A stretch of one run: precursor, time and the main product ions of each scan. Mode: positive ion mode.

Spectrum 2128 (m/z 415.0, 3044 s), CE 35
ProductMz;rel. int.
397.0;16
396.1;5
344.8;11
327.1;100

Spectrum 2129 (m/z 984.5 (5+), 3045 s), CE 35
ProductMz;rel. int.
1243.5;47
1242.8;100
1238.0;8
1236.9;26
1198.8;9
1197.8;16
1193.6;16
1176.8;15
1156.0;10
1125.2;12
1113.8;7
1107.6;9
1081.1;27
1080.2;33
1074.5;8
1013.7;17
967.8;40
946.5;12
933.3;16
932.5;91
931.8;16
928.6;15
927.7;10
913.3;7
911.3;11
854.4;8
841.3;8
588.5;11

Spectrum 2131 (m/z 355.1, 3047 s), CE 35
ProductMz;rel. int.
339.1;5
337.1;4
284.9;16
267.0;100

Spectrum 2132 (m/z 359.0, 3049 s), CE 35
ProductMz;rel. int.
358.6;9
342.2;5
341.1;100
340.5;36
339.1;5
327.1;13
323.0;4
318.0;5
313.1;6
288.0;5
275.8;4
272.9;7
271.0;14
270.0;29
269.0;22
267.9;12
213.2;11

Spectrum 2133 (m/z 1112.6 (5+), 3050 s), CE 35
ProductMz;rel. int.
1438.4;28
1437.4;15
1343.8;22
1332.6;22
1326.2;17
1282.4;24
1258.7;15
1253.3;33
1250.9;27
1225.9;27
1225.1;100
1202.2;25
1201.3;25
1196.3;27
1171.8;35
1167.4;22
1157.9;14
1138.4;15
1097.0;17
1053.8;20
1053.1;46
1036.0;16
1008.8;15
959.5;35
958.8;30
953.2;20
932.7;18
836.8;18

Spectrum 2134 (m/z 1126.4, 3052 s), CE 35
ProductMz;rel. int.
1109.4;60
1108.5;100
1107.7;24
1102.0;9
1098.6;5
1094.9;11
1091.6;13
1043.4;7
1040.9;10
1024.1;8
1010.3;11
998.4;5
995.4;14
980.4;5
972.7;10
966.9;7
955.5;6
937.2;6
899.2;6
875.1;6
847.5;5
840.1;5
812.8;5
800.3;6
715.2;7
711.1;4
617.3;6
520.1;4

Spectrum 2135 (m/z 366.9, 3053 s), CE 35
ProductMz;rel. int.
349.0;55
348.3;17
322.9;24
320.1;5
307.0;26
306.3;5
280.7;11
272.9;8
264.8;6
232.9;17
223.0;21
222.0;7
220.9;100
215.0;4
204.9;10
204.0;9
198.8;17
178.8;4
168.1;6
138.0;11

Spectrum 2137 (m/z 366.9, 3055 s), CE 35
ProductMz;rel. int.
348.8;55
322.9;16
306.9;27
280.9;7
273.0;6
264.8;6
232.8;16
222.9;24
220.8;100
204.9;9
204.2;10
199.0;16
168.1;5
158.9;4
138.1;7

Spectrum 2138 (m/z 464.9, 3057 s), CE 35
ProductMz;rel. int.
447.1;18
446.1;11
445.0;5
428.5;4
419.0;21
405.1;14
404.3;5
378.7;7
370.8;21
367.0;12
350.9;100
318.9;6
264.9;22
252.8;19
167.0;61

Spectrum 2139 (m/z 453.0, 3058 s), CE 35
ProductMz;rel. int.
450.8;4
435.0;100
434.3;42
433.3;8
432.5;8
417.1;17
416.4;4
415.0;4
411.2;9
410.4;12
409.2;7
407.1;5
395.1;7
393.0;38
391.9;6
367.9;8
366.9;5
364.7;6
359.3;4
357.0;12
350.9;12
348.6;11
339.0;5
320.9;7
270.8;6
253.0;6

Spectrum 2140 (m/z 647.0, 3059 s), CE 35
ProductMz;rel. int.
629.7;23
629.0;96
628.1;100
627.1;40
626.1;16
624.4;17
611.1;54
610.3;34
608.0;15
600.3;22
590.8;32
587.1;69
586.2;31
583.1;16
532.9;33
532.0;33
529.5;15
513.1;15
511.1;20
507.0;15
500.9;19
497.3;21
418.8;22
395.1;40
394.2;21
335.1;28
334.1;17
333.0;17

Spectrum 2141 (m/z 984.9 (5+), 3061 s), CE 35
ProductMz;rel. int.
1243.4;46
1242.7;100
1237.7;10
1237.0;6
1205.1;6
1197.3;6
1195.2;6
1194.4;11
1193.4;18
1156.0;9
1125.3;6
1113.4;16
1107.9;6
1081.2;15
1080.3;40
1076.6;6
1074.8;8
1051.2;11
1013.9;25
967.8;17
966.6;11
933.0;28
932.3;58
927.7;19
912.3;7
911.5;9
841.9;7
840.8;7

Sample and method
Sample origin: Homo sapiens
MS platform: Thermo LTQ XL
Sample: method: gel loaded with 2ug_Protein; material: sweat; treatment: exercise on treadmill; fraction: gel slice A; chromatography: Reversed phase; Easy-Spray PepMap 50µm x 150µm, 100Å, 2µm
Title: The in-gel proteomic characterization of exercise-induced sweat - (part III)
